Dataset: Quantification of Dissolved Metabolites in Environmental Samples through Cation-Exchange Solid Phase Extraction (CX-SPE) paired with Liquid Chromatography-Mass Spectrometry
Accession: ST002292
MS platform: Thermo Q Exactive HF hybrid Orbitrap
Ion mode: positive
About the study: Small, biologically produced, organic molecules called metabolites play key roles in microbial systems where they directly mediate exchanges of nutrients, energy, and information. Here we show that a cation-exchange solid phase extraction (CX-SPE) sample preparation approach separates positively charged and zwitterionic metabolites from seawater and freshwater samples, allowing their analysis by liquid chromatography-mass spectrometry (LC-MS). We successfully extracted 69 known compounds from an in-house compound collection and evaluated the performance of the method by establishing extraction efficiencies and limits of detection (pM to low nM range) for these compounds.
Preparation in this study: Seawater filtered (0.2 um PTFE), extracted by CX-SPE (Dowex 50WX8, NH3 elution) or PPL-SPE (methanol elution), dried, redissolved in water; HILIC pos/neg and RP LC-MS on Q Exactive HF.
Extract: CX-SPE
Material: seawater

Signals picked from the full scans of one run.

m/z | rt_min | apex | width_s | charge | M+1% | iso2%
244.155 | 2.26 | 5.4e4 | 11 | - | - | -
157.134 | 2.26 | 5.2e4 | 4 | - | - | -
253.119 | 2.26 | 5.2e4 | 8 | - | - | -
195.077 | 2.26 | 5.2e4 | 8 | - | - | -
219.113 | 2.26 | 5.1e4 | 27 | - | - | -
256.155 | 2.26 | 5.1e4 | 4 | - | - | -
280.155 | 2.26 | 5.1e4 | 4 | - | - | -
159.113 | 2.26 | 5.0e4 | 10 | - | - | -
149.071 | 2.26 | 5.0e4 | 11 | - | - | -
293.150 | 2.26 | 5.0e4 | 7 | - | - | -
197.092 | 2.26 | 4.9e4 | 6 | - | - | -
175.087 | 2.26 | 4.8e4 | 18 | - | - | -
98.097 | 2.26 | 4.8e4 | 36 | - | - | -
247.108 | 2.26 | 4.6e4 | 6 | - | - | -
322.165 | 2.26 | 4.5e4 | 6 | - | - | -
279.135 | 2.26 | 4.4e4 | 6 | - | - | -
217.097 | 2.26 | 4.3e4 | 8 | - | - | -
274.108 | 2.26 | 4.1e4 | 5 | - | - | -
243.134 | 2.26 | 4.0e4 | 13 | - | - | -
306.170 | 2.26 | 3.9e4 | 18 | - | - | -
95.050 | 2.26 | 3.9e4 | 41 | - | - | -
261.123 | 2.26 | 3.7e4 | 6 | - | - | -
330.264 | 2.28 | 1.2e5 | 8 | - | - | -
169.097 | 2.28 | 1.1e5 | 8 | - | - | -
82.066 | 2.28 | 1.0e5 | 12 | - | - | -
163.098 | 2.28 | 9.6e4 | 6 | - | - | -
189.124 | 2.28 | 9.4e4 | 4 | - | - | -
157.097 | 2.28 | 9.2e4 | 15 | - | - | -
142.098 | 2.28 | 8.0e4 | 8 | - | - | -
281.150 | 2.28 | 7.4e4 | 6 | - | - | -
149.082 | 2.28 | 4.8e4 | 41 | - | - | -
115.076 | 2.28 | 4.3e4 | 9 | - | - | -
244.118 | 2.28 | 3.7e4 | 14 | - | - | -
190.050 | 2.29 | 1.3e5 | 10 | - | - | -
380.174 | 2.29 | 1.2e5 | 9 | - | - | -
394.190 | 2.29 | 7.8e4 | 10 | - | - | -
192.096 | 2.29 | 7.7e4 | 6 | - | - | -
168.113 | 2.29 | 6.1e4 | 12 | - | - | -
298.186 | 2.29 | 5.6e4 | 8 | - | - | -
145.097 | 2.29 | 5.1e4 | 21 | - | - | -
